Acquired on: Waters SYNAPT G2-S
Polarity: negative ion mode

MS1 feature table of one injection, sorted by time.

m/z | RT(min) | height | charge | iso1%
369.192 | 3.47 | 2.3e2 | - | -
279.045 | 3.47 | 2.0e2 | - | -
315.088 | 3.47 | 1.8e2 | - | -
273.077 | 3.48 | 2.5e3 | - | -
256.155 | 3.48 | 1.5e3 | - | -
595.273 | 3.48 | 1.2e3 | - | -
647.231 | 3.48 | 1.1e3 | - | -
160.040 | 3.48 | 1.0e3 | - | -
517.160 | 3.48 | 9.7e2 | - | -
813.363 | 3.48 | 6.3e2 | - | -
471.163 | 3.48 | 6.1e2 | - | -
487.128 | 3.48 | 5.5e2 | - | -
507.153 | 3.48 | 4.6e2 | - | -
247.007 | 3.48 | 4.6e2 | - | -
477.104 | 3.48 | 3.9e2 | - | -
306.995 | 3.48 | 3.5e2 | - | -
655.205 | 3.48 | 3.0e2 | - | -
297.170 | 3.48 | 2.9e2 | - | -
457.200 | 3.48 | 2.8e2 | - | -
362.164 | 3.48 | 2.8e2 | - | -
201.113 | 3.51 | 2.6e3 | 1 | 14
363.165 | 3.51 | 2.4e3 | 1 | 22
207.064 | 3.51 | 1.5e3 | - | -
261.133 | 3.51 | 7.9e2 | - | -
491.121 | 3.51 | 7.8e2 | - | -
339.193 | 3.51 | 4.0e2 | - | -
505.134 | 3.51 | 3.7e2 | - | -
445.160 | 3.51 | 3.5e2 | - | -
239.092 | 3.51 | 2.6e2 | - | -
378.084 | 3.51 | 2.0e2 | - | -
463.087 | 3.51 | 1.9e2 | - | -
142.086 | 3.53 | 4.2e2 | - | -
217.143 | 3.53 | 2.8e2 | - | -
265.108 | 3.53 | 2.5e2 | - | -
253.145 | 3.53 | 2.1e2 | - | -
336.147 | 3.53 | 1.8e2 | - | -
535.114 | 3.53 | 1.7e2 | - | -
445.077 | 3.55 | 2.8e3 | 1 | 18
277.129 | 3.55 | 2.0e3 | - | -
371.080 | 3.55 | 2.0e3 | - | -
269.046 | 3.55 | 1.5e3 | - | -
240.123 | 3.55 | 9.6e2 | - | -
467.059 | 3.55 | 4.4e2 | - | -
375.168 | 3.55 | 3.7e2 | - | -
359.171 | 3.55 | 2.9e2 | - | -
389.149 | 3.55 | 1.9e2 | - | -
247.018 | 3.55 | 1.9e2 | - | -
381.012 | 3.55 | 1.8e2 | - | -
651.156 | 3.56 | 2.1e3 | 1 | 31
321.155 | 3.56 | 1.8e3 | - | -
309.145 | 3.56 | 1.2e3 | - | -
231.124 | 3.56 | 7.5e2 | - | -
258.134 | 3.56 | 6.9e2 | - | -
447.091 | 3.56 | 6.8e2 | - | -
417.212 | 3.56 | 6.4e2 | 1 | 27
392.182 | 3.56 | 5.4e2 | - | -
197.082 | 3.56 | 4.5e2 | - | -
328.086 | 3.56 | 3.7e2 | - | -
381.159 | 3.56 | 3.6e2 | - | -
339.054 | 3.56 | 3.2e2 | - | -
374.172 | 3.56 | 2.6e2 | - | -
419.099 | 3.56 | 1.8e2 | - | -
508.221 | 3.58 | 9.3e2 | 1 | 22
380.175 | 3.58 | 7.4e2 | - | -
389.142 | 3.58 | 3.4e2 | - | -
162.022 | 3.58 | 2.8e2 | - | -
333.153 | 3.58 | 2.6e2 | - | -
179.035 | 3.58 | 1.8e2 | - | -
182.082 | 3.58 | 1.7e2 | - | -
199.134 | 3.58 | 1.6e2 | - | -
273.170 | 3.60 | 1.1e3 | - | -
285.170 | 3.60 | 4.1e2 | - | -
383.171 | 3.62 | 3.1e3 | 1 | 15
193.035 | 3.62 | 1.6e3 | - | -
359.135 | 3.62 | 1.3e3 | - | -
113.024 | 3.62 | 1.2e3 | - | -
271.155 | 3.62 | 1.0e3 | - | -
371.171 | 3.62 | 9.9e2 | - | -
413.145 | 3.62 | 9.0e2 | - | -
399.128 | 3.62 | 8.4e2 | - | -
177.095 | 3.62 | 6.7e2 | - | -
489.066 | 3.62 | 5.8e2 | - | -
377.197 | 3.62 | 5.4e2 | - | -
374.124 | 3.62 | 4.6e2 | - | -
309.101 | 3.62 | 3.4e2 | - | -
297.097 | 3.62 | 3.0e2 | - | -
103.003 | 3.62 | 2.4e2 | - | -
431.098 | 3.62 | 2.2e2 | - | -
239.128 | 3.63 | 3.1e3 | - | -
415.199 | 3.63 | 4.5e2 | - | -
155.107 | 3.63 | 3.7e2 | - | -
335.031 | 3.63 | 2.6e2 | - | -
441.173 | 3.63 | 2.1e2 | - | -
277.129 | 3.65 | 3.1e3 | - | -
252.085 | 3.65 | 1.1e3 | - | -
273.007 | 3.65 | 9.3e2 | - | -
345.155 | 3.65 | 9.1e2 | - | -
171.138 | 3.65 | 8.5e2 | - | -
391.185 | 3.65 | 8.4e2 | - | -
314.055 | 3.65 | 6.3e2 | - | -
